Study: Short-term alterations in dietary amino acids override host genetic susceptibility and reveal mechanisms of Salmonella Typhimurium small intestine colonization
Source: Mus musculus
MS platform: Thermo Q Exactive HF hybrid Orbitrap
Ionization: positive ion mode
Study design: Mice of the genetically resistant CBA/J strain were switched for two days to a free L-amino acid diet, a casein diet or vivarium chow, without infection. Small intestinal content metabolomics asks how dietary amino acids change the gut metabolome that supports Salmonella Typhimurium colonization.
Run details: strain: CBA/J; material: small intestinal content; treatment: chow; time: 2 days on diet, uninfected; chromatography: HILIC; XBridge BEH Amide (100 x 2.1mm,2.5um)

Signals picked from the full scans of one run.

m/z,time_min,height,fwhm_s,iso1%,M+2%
258.1101,7.99,9.8e6,5,10,1
258.1448,7.99,7.5e6,4,12,-
154.1339,8.01,5.0e6,2,-,-
133.0608,8.01,6.8e6,2,-,-
133.0608,8.03,9.3e6,1,-,-
154.1339,8.03,6.7e6,1,9,-
198.1237,8.04,6.2e7,5,10,-
133.0608,8.04,9.9e6,2,4,1
112.0868,8.05,6.3e6,1,-,-
112.0868,8.06,1.4e7,1,-,-
95.0606,8.06,5.3e6,2,-,-
112.0868,8.07,2.2e7,1,-,-
286.1396,8.08,1.4e7,12,13,-
182.0925,8.08,4.8e6,2,-,-
112.0868,8.08,3.1e7,1,-,-
95.0606,8.10,1.4e7,2,-,-
95.0606,8.10,1.6e7,1,-,-
112.0868,8.11,5.1e7,2,0,-
182.0925,8.11,6.3e6,4,8,-
95.0606,8.12,1.6e7,2,6,-
112.0868,8.13,5.1e7,3,-,-
95.0606,8.13,1.5e7,3,6,-
288.2029,8.17,6.2e6,5,12,-
204.0980,8.17,4.0e6,5,-,-
176.1030,8.20,6.2e6,6,-,-
255.1451,8.22,5.8e6,5,13,-
229.1296,8.23,8.3e6,6,10,-
276.1190,8.24,3.9e6,11,11,-
379.1209,8.25,5.2e6,7,16,3
374.1655,8.26,9.0e6,4,15,-
195.0864,8.26,4.0e6,4,7,-
288.2280,8.27,5.5e6,5,14,-
144.6178,8.27,4.0e6,5,-,-
180.0867,8.29,3.7e6,6,8,-
155.0927,8.35,4.1e6,4,6,-
288.2028,8.35,1.4e7,5,13,1
151.6256,8.35,6.3e6,1,-,-
151.6255,8.37,3.6e7,1,-,-
151.6255,8.38,1.0e8,1,-,-
347.1558,8.38,3.9e6,5,14,-
